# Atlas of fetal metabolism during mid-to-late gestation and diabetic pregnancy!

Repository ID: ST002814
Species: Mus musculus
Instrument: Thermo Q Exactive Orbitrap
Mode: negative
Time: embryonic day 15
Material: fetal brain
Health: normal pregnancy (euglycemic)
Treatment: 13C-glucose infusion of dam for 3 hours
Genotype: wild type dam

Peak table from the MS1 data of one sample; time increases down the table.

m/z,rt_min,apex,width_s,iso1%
265.146,14.70,8.4e3,216,-
377.140,14.76,9.4e3,244,-
398.822,14.82,8.2e4,25,-
74.992,14.82,6.9e4,280,-
406.900,14.82,5.8e4,240,25
209.891,14.82,2.7e4,28,-
438.801,14.82,1.1e4,56,-
182.997,14.88,2.2e4,35,-
182.948,14.88,2.0e4,28,-
420.804,14.88,1.5e4,25,-
182.981,14.88,1.5e4,39,-
215.046,14.88,1.5e4,302,-
198.907,14.88,1.3e4,21,-
266.009,14.94,9.3e3,258,-
221.117,14.94,9.3e3,319,-
132.983,15.00,2.5e4,258,-
182.955,15.06,5.9e4,150,-
290.015,15.06,1.9e4,258,-
330.007,15.06,9.9e3,254,-
416.832,15.06,9.2e3,99,-
184.951,15.11,1.9e4,158,-
130.094,15.11,8.3e3,150,-
206.045,15.17,9.1e4,315,-
184.936,15.17,1.6e4,32,-
182.937,15.24,3.8e4,25,-
266.037,15.24,8.1e3,122,-
182.930,15.29,3.8e4,95,-
152.969,15.35,1.1e4,258,-
350.893,15.35,9.0e3,161,-
183.029,15.41,3.9e4,81,-
185.026,15.41,1.4e4,243,-
250.035,15.47,7.4e4,312,-
184.987,15.47,1.8e4,184,-
258.890,15.47,1.3e4,288,-
355.876,15.47,9.1e3,28,-
75.993,15.53,1.1e4,318,-
440.004,15.53,8.9e3,223,-
140.964,15.58,1.3e5,299,-
148.960,15.58,2.8e4,261,-
238.947,15.58,1.8e4,268,-
